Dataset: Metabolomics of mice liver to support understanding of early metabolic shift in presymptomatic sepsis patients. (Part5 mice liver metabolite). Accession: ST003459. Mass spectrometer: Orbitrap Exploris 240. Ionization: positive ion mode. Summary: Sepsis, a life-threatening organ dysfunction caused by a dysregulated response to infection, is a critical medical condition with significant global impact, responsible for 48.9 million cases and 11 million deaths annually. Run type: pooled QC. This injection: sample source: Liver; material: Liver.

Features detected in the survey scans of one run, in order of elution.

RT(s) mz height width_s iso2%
655 441.330 2.0e5 5 -
656 540.447 4.0e5 5 -
656 620.404 2.3e5 5 -
656 628.463 2.2e5 7 -
657 820.600 1.2e5 5 -
658 551.345 9.2e5 6 -
658 399.358 5.2e5 5 -
658 694.496 2.5e5 3 -
658 776.573 2.5e5 5 -
658 691.351 1.8e5 7 -
660 529.332 8.0e5 6 -
660 732.547 3.3e5 5 -
661 507.319 6.4e5 6 -
662 664.428 1.3e5 4 -
662 253.214 7.2e5 5 -
662 688.521 5.4e5 5 -
662 255.232 4.2e5 6 -
662 584.472 1.9e5 5 -
662 237.221 1.8e5 6 -
663 644.494 7.0e5 5 -
663 485.306 3.3e5 6 -
663 952.577 2.1e5 6 -
664 716.516 1.6e5 4 -
665 522.355 1.4e6 5 -
665 496.384 2.1e5 6 -
665 87.084 2.1e5 20 -
665 600.468 9.1e5 5 -
666 496.340 5.8e5 5 -
666 908.552 3.1e5 6 -
666 429.240 1.8e5 11 -
666 463.293 1.4e5 5 -
667 556.442 1.1e6 5 -
667 71.086 2.7e5 16 -
667 452.358 1.2e5 6 -
667 413.266 1.1e6 11 -
667 358.368 1.9e5 5 -
668 864.526 4.1e5 6 17
668 312.362 1.6e5 11 -
669 512.416 1.1e6 5 -
670 820.500 4.1e5 7 17
671 468.390 1.3e6 5 -
671 297.240 2.3e5 5 -
671 292.285 3.6e5 4 -
672 424.363 1.4e6 5 -
672 659.287 3.3e5 5 -
672 584.437 2.7e5 6 -
672 675.261 1.4e5 5 -
672 407.337 1.2e5 5 -
673 380.337 1.0e6 5 -
673 363.311 6.9e5 5 -
673 776.473 4.6e5 6 -
673 699.267 2.9e5 81 -
673 637.305 2.5e5 6 -
673 512.316 1.3e5 5 -
673 336.311 5.9e5 5 -
674 319.284 9.1e5 5 -
675 540.411 2.5e5 6 -
675 732.447 3.5e5 5 -
677 269.248 3.2e5 7 -
678 507.793 6.3e5 3 -
678 294.920 4.8e5 3 -
678 481.817 2.7e5 3 -
678 517.778 1.4e5 40 -
678 502.840 1.3e5 9 -
679 688.421 3.2e5 6 -
679 280.264 2.3e5 6 -
679 600.368 1.9e5 5 -
680 644.394 2.4e5 7 -
681 349.237 1.7e5 5 -
681 426.324 1.3e5 9 -
682 790.589 1.6e5 8 -
683 698.264 9.8e5 109 -
683 289.274 2.2e5 16 -
686 683.294 6.7e5 108 -
686 702.536 4.6e5 8 -
686 661.312 2.8e5 101 -
686 746.563 3.0e5 7 -
687 705.581 1.5e5 56 -
688 513.415 1.8e5 20 -
689 658.510 6.5e5 8 -
690 553.407 4.9e5 25 -
691 614.484 8.6e5 8 -
692 703.575 6.4e5 61 -
692 554.409 1.7e5 18 -
692 570.458 9.9e5 9 -
693 548.452 2.3e5 35 -
694 571.461 3.2e5 8 -
695 526.431 9.5e5 9 -
695 471.796 7.4e5 5 -
695 294.920 5.7e5 3 -
695 470.812 5.2e5 4 -
695 507.793 5.0e5 4 -
695 521.773 4.4e5 5 -
697 660.308 8.8e5 110 -
697 522.356 2.0e5 6 -
698 482.405 8.5e5 9 -
698 678.338 4.8e5 106 -
698 340.358 1.8e5 24 -
699 371.363 2.6e5 6 -
699 377.326 1.5e5 9 -
699 237.221 1.4e5 8 -
700 438.379 6.3e5 8 -
700 255.232 4.2e5 7 -
700 272.258 2.0e5 5 -
702 315.253 4.6e5 6 -
702 87.084 2.2e5 9 -
703 746.562 2.6e5 6 -
704 371.316 1.1e6 13 -
704 393.298 2.8e5 11 -
706 554.176 5.3e5 5 36
706 371.101 2.8e5 5 -
706 270.316 1.2e5 7 -
706 703.539 1.4e5 9 -
708 658.510 6.2e5 7 -
708 427.378 2.3e5 41 -
709 614.484 7.5e5 7 -
710 430.389 6.8e5 6 -
710 369.384 2.3e5 8 -
712 570.458 8.9e5 7 -
714 526.431 8.2e5 8 -
714 686.505 2.0e5 9 -
715 377.229 2.5e5 5 -
717 270.279 1.6e5 7 -
717 482.405 7.4e5 8 -
719 438.379 6.1e5 9 -
719 642.479 2.7e5 8 -
720 470.812 1.1e6 5 -
720 294.920 8.8e5 3 -
720 507.793 7.3e5 3 -
720 521.772 5.6e5 3 -
720 300.290 3.9e5 6 -
720 481.817 3.1e5 3 -
720 394.353 2.5e5 9 -
720 388.394 2.3e5 8 -
721 533.280 1.7e5 7 -
723 598.452 2.8e5 10 -
725 554.428 3.0e5 9 -
727 388.342 1.6e5 6 -
727 746.562 1.3e5 6 -
729 510.400 2.9e5 10 -
729 702.537 1.4e5 8 -
731 278.245 9.1e5 5 -
732 658.510 2.0e5 6 -
733 344.316 1.9e5 5 -
734 466.374 2.0e5 9 -
734 614.484 2.6e5 7 -
736 503.822 1.3e6 3 -
736 471.796 8.4e5 3 -
736 294.920 5.5e5 3 -
736 470.812 5.1e5 3 -
736 507.793 4.6e5 3 -
736 521.773 4.3e5 3 -
736 570.458 2.9e5 9 -
736 297.279 1.9e5 9 -
740 642.479 2.0e5 7 -
740 474.415 1.3e5 28 -
741 507.794 1.1e6 3 -
741 521.773 9.4e5 3 -
741 308.899 8.4e5 3 -
741 481.819 6.5e5 3 -
741 149.961 5.1e5 3 -
741 482.405 3.6e5 7 -
741 526.431 3.5e5 8 -
741 332.251 3.2e5 4 -
741 181.987 2.9e5 2 -
741 148.977 2.0e5 3 -
741 521.829 1.2e5 9 -
742 439.378 2.6e5 24 -
742 479.371 3.0e5 34 -
743 598.452 2.7e5 8 -
744 87.084 2.1e5 15 -
744 385.379 1.9e5 7 -
745 438.379 2.9e5 7 -
745 289.274 2.8e5 11 -
746 427.303 2.5e5 7 -
746 394.353 2.2e5 7 -
747 554.428 2.2e5 7 -
747 350.326 1.7e5 11 -
747 377.326 1.3e5 7 -
748 333.300 2.8e5 9 -
750 348.275 2.8e5 6 -
758 716.552 1.3e5 11 -
758 507.793 9.5e5 3 -
758 521.773 8.8e5 3 -
758 308.899 5.4e5 3 -
758 149.961 4.5e5 3 -
758 481.818 3.5e5 3 -
758 181.987 3.5e5 4 -
758 148.977 2.9e5 5 -
759 672.525 2.0e5 13 -
763 628.499 3.0e5 13 -
765 584.473 4.3e5 12 -
768 471.796 1.3e5 19 -
768 285.221 1.3e5 7 -
770 540.447 4.7e5 12 -
773 496.421 4.5e5 12 -
775 282.279 1.2e6 6 -
775 304.261 2.6e5 7 -
777 452.395 3.4e5 13 -
777 408.368 1.3e5 14 -
